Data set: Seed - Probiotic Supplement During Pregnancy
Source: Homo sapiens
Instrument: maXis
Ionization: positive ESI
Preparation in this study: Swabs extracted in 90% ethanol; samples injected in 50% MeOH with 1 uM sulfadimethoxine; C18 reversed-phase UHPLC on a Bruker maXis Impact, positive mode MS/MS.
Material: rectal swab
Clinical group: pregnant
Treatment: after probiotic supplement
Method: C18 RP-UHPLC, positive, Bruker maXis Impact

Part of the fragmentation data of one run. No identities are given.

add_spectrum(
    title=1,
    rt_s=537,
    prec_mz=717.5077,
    peak_mz=[680.465,679.462,622.426,621.422,564.383,563.378,561.364,506.340,505.337,503.320,448.297,447.295,445.279,429.283,390.257,389.252,387.240,371.241,331.210,313.200,233.176,186.124,175.133,157.104,117.091,115.075,99.081,81.031],
    ab=[0.227,0.512,0.201,0.614,0.212,0.690,0.146,0.334,0.917,0.207,0.238,0.975,0.185,0.202,0.187,1.000,0.171,0.235,0.423,0.409,0.305,0.191,0.608,0.304,0.931,0.325,0.198,0.191]
)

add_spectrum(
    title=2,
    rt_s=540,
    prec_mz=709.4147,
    peak_mz=[709.416,707.469,707.399,707.179,706.968,706.468,661.952,654.349,653.351,652.336,651.337,635.340,632.928,632.440,579.277,577.273,366.143,365.138,233.177,175.132,166.128,157.122,118.094,117.093,115.076,108.086,99.080,87.045],
    ab=[1.000,0.370,0.221,0.027,0.607,0.789,0.021,0.029,0.102,0.025,0.036,0.027,0.036,0.030,0.042,0.022,0.027,0.121,0.021,0.154,0.036,0.072,0.028,0.103,0.127,0.063,0.063,0.034]
)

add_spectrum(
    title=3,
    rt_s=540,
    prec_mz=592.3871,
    peak_mz=[592.387,590.473,590.413,589.411,184.078,104.105],
    ab=[1.000,0.036,0.085,0.118,0.070,0.118]
)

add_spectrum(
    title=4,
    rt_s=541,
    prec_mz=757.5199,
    peak_mz=[757.519,755.513,754.548,754.499,753.992,728.509,365.139,337.104,184.887,184.071,117.091],
    ab=[1.000,0.022,0.021,0.031,0.036,0.013,0.011,0.015,0.010,0.034,0.014]
)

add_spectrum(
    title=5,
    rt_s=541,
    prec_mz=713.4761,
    peak_mz=[713.476,711.421,710.460,710.435,709.965,691.492,690.977,690.473,679.465,621.426,599.439,563.374,561.365,505.338,503.323,447.283,445.280,390.256,389.251,387.235,369.226,331.208,329.192,313.199,175.132,157.106,115.076,97.064],
    ab=[1.000,0.017,0.041,0.037,0.036,0.024,0.029,0.046,0.023,0.033,0.016,0.016,0.029,0.018,0.060,0.027,0.049,0.022,0.033,0.031,0.016,0.026,0.017,0.021,0.016,0.015,0.083,0.018]
)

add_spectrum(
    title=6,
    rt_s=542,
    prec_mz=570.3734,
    peak_mz=[570.464,570.375,569.457],
    ab=[0.059,1.000,0.143]
)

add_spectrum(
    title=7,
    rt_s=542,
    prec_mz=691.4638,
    peak_mz=[691.463,689.963,689.521,689.474,689.405,688.456,687.951,550.516,267.120,264.265,175.131,157.124],
    ab=[1.000,0.052,0.231,0.138,0.035,0.035,0.108,0.049,0.083,0.045,0.047,0.045]
)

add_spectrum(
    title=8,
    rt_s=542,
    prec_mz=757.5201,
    peak_mz=[757.521,756.000,755.506,754.559,754.484,753.988,365.137,337.112,184.076],
    ab=[1.000,0.006,0.009,0.005,0.008,0.022,0.006,0.005,0.016]
)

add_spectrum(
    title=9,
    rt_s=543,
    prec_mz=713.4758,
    peak_mz=[713.475,711.467,711.422,710.462,709.966,691.480,690.966,690.470,677.455,661.444,619.396,612.412,599.842,563.385,561.357,505.333,503.318,447.298,445.275,387.239,329.190,313.199,311.186,264.269,233.175,117.091,115.075],
    ab=[1.000,0.010,0.010,0.018,0.016,0.020,0.026,0.042,0.007,0.006,0.008,0.006,0.006,0.008,0.012,0.007,0.023,0.007,0.010,0.018,0.007,0.010,0.011,0.012,0.009,0.012,0.024]
)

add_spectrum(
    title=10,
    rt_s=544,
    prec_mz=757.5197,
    peak_mz=[757.519,184.074],
    ab=[1.000,0.010]
)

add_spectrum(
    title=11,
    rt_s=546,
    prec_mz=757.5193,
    peak_mz=[757.519,757.009,756.517],
    ab=[1.000,0.009,0.011]
)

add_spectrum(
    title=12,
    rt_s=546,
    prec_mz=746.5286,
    peak_mz=[738.506,737.504,680.465,679.461,622.423,621.420,564.381,563.376,561.362,506.341,505.335,503.320,448.298,447.293,390.253,389.251,371.241,331.209,313.198,255.157,233.175,186.124,175.133,157.120,157.104,117.091,115.075,99.081],
    ab=[0.210,0.512,0.286,0.679,0.249,0.699,0.218,0.733,0.151,0.273,0.869,0.155,0.222,0.978,0.232,1.000,0.172,0.349,0.302,0.162,0.448,0.445,0.794,0.203,0.362,0.929,0.208,0.215]
)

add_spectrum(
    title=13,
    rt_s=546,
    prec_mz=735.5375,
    peak_mz=[733.483,732.487,731.980,483.351,425.311,367.270,349.262,309.228,291.218,233.175,231.158,195.150,176.133,175.133,173.116,166.129,159.137,157.123,137.107,118.094,117.091,115.076,108.086,101.096,99.081,97.063,87.044,79.064],
    ab=[0.052,0.045,0.083,0.053,0.107,0.061,0.041,0.133,0.090,0.325,0.045,0.062,0.045,0.843,0.053,0.156,0.073,0.439,0.342,0.053,1.000,0.333,0.708,0.112,0.238,0.068,0.378,0.063]
)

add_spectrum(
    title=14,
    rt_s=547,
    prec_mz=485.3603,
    peak_mz=[485.360,483.380],
    ab=[1.000,0.032]
)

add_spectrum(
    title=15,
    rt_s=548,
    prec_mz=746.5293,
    peak_mz=[738.505,737.506,680.466,679.462,622.424,621.420,619.403,564.383,563.377,506.341,505.336,503.321,448.298,447.294,445.277,390.254,389.252,371.242,331.209,313.200,233.175,186.124,175.133,157.104,117.091,115.075,99.080,81.031],
    ab=[0.155,0.404,0.159,0.412,0.205,0.536,0.134,0.141,0.565,0.193,0.758,0.140,0.216,1.000,0.127,0.148,0.876,0.134,0.309,0.303,0.309,0.294,0.718,0.334,0.851,0.214,0.138,0.139]
)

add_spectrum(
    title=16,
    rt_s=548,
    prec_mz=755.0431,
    peak_mz=[753.490,753.450,752.974,752.476,738.510,680.467,679.469,621.422,564.384,563.381,505.334,448.295,447.293,389.250,313.194,255.157,233.176,186.125,175.133,157.104,117.091,99.081],
    ab=[0.482,0.352,0.503,0.516,0.320,0.314,0.804,0.420,0.337,0.793,0.541,0.346,1.000,0.875,0.406,0.341,0.343,0.604,0.503,0.320,0.537,0.382]
)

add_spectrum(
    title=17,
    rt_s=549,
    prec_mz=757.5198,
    peak_mz=[757.520,757.014,756.511],
    ab=[1.000,0.039,0.044]
)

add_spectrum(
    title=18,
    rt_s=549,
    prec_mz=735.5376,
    peak_mz=[732.487,592.477,425.310,367.271,309.227,292.224,291.218,233.176,231.159,215.164,204.155,195.152,176.136,175.133,173.116,166.128,159.140,157.122,137.106,118.095,117.091,115.076,108.086,101.096,99.080,97.064,87.044,79.065],
    ab=[0.045,0.043,0.105,0.168,0.133,0.043,0.098,0.391,0.060,0.049,0.053,0.046,0.064,0.842,0.045,0.130,0.058,0.491,0.321,0.064,1.000,0.487,0.773,0.091,0.183,0.048,0.403,0.054]
)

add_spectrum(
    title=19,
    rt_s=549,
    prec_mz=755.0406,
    peak_mz=[753.477,752.987,752.526,737.505,680.466,679.457,621.421,563.376,505.337,447.293,389.252,331.209,233.178,186.127,175.132,157.102,117.091],
    ab=[0.823,0.333,0.300,0.622,0.376,0.538,0.607,0.734,0.551,1.000,0.637,0.324,0.508,0.425,0.805,0.490,0.719]
)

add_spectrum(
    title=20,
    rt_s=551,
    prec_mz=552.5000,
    peak_mz=[550.631,549.468,535.502,534.485,314.268,299.277,298.352,298.275,282.266,281.268,280.264,268.266,266.248,264.275,264.241,263.241,262.252,254.246,252.265,250.259,238.253,184.892,137.132,135.116,123.117,122.098,121.101,109.100],
    ab=[0.421,0.026,0.032,0.077,0.054,0.051,0.028,0.263,0.051,0.232,1.000,0.103,0.041,0.030,0.057,0.186,0.299,0.027,0.049,0.030,0.026,0.041,0.029,0.034,0.030,0.031,0.032,0.030]
)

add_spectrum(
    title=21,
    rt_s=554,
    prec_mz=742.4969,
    peak_mz=[742.497,739.548,738.514,737.508,735.495,720.997,720.003,719.492,679.459,677.447,621.412,619.410,563.380,505.338,503.331,447.299,445.283,389.253,387.238,331.207,313.199,260.238,215.143,175.134,157.122,117.092,115.076,81.031],
    ab=[1.000,0.011,0.009,0.014,0.009,0.008,0.025,0.034,0.016,0.016,0.017,0.013,0.014,0.027,0.011,0.025,0.024,0.025,0.017,0.010,0.008,0.012,0.009,0.028,0.008,0.016,0.020,0.012]
)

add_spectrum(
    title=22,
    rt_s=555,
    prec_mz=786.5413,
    peak_mz=[786.542,784.602,783.595,783.537,783.489,588.534,570.530,447.302,365.134,337.111,260.239,233.177,185.077,184.073],
    ab=[1.000,0.006,0.007,0.005,0.006,0.005,0.006,0.005,0.007,0.006,0.012,0.005,0.007,0.106]
)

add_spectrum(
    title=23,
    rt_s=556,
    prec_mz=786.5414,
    peak_mz=[786.542,570.535,260.240,184.075],
    ab=[1.000,0.007,0.007,0.035]
)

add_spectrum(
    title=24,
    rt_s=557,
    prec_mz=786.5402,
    peak_mz=[786.541,184.073],
    ab=[1.000,0.023]
)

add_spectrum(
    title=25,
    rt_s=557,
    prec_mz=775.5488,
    peak_mz=[738.511,737.505,680.460,679.461,622.426,621.420,564.378,563.378,561.360,506.338,505.337,487.324,448.298,447.295,390.252,389.252,371.241,331.210,313.199,233.174,186.125,175.133,157.122,157.104,117.091,115.075,99.081,81.032],
    ab=[0.145,0.432,0.158,0.554,0.234,0.674,0.272,0.744,0.142,0.221,0.784,0.142,0.272,1.000,0.219,0.890,0.213,0.342,0.216,0.316,0.406,0.677,0.269,0.287,0.863,0.205,0.206,0.188]
)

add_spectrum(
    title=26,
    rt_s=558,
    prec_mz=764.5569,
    peak_mz=[762.482,761.523,483.350,425.310,367.274,349.256,309.228,291.218,289.193,233.175,215.163,195.150,176.138,175.133,173.117,167.134,166.128,159.136,157.122,137.107,118.095,117.091,115.075,108.086,101.095,99.080,87.043,79.064],
    ab=[0.049,0.043,0.064,0.084,0.073,0.049,0.134,0.127,0.043,0.347,0.054,0.093,0.117,0.751,0.088,0.053,0.116,0.045,0.305,0.298,0.086,1.000,0.250,0.541,0.095,0.300,0.420,0.086]
)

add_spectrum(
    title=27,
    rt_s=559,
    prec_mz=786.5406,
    peak_mz=[786.541,184.074],
    ab=[1.000,0.010]
)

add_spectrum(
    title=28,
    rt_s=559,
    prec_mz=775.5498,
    peak_mz=[738.505,737.503,680.467,679.464,622.423,621.420,564.383,563.378,561.362,506.339,505.336,503.321,448.297,447.294,429.286,390.256,389.251,371.238,331.210,313.200,233.176,186.124,175.133,157.122,157.103,117.091,115.075,99.081],
    ab=[0.265,0.472,0.210,0.580,0.192,0.648,0.183,0.696,0.169,0.256,0.794,0.163,0.246,1.000,0.156,0.175,0.967,0.193,0.312,0.307,0.402,0.339,0.662,0.271,0.330,0.870,0.207,0.185]
)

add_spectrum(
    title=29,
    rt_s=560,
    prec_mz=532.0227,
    peak_mz=[532.023,453.789,447.294,408.787,397.797,381.801,379.802,365.142,363.789,361.797,347.143,318.791,316.797,307.108,305.090,261.143,249.060,233.111,209.031,204.089,191.021,174.072,155.054],
    ab=[1.000,0.064,0.078,0.095,0.035,0.045,0.035,0.040,0.073,0.067,0.049,0.096,0.064,0.055,0.041,0.055,0.074,0.044,0.053,0.074,0.083,0.054,0.033]
)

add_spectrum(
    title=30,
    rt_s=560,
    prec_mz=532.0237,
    peak_mz=[532.022,530.020,529.308,505.333,453.782,447.295,423.186,408.790,363.790,361.791,336.801,334.812,318.793,316.800,307.101,305.092,249.065,249.037,247.049,233.111,209.033,204.089,203.118,203.092,189.006,175.069,174.072,82.945],
    ab=[1.000,0.046,0.044,0.091,0.042,0.049,0.079,0.071,0.075,0.050,0.057,0.040,0.141,0.069,0.043,0.044,0.079,0.042,0.104,0.056,0.056,0.051,0.058,0.058,0.070,0.122,0.102,0.051]
)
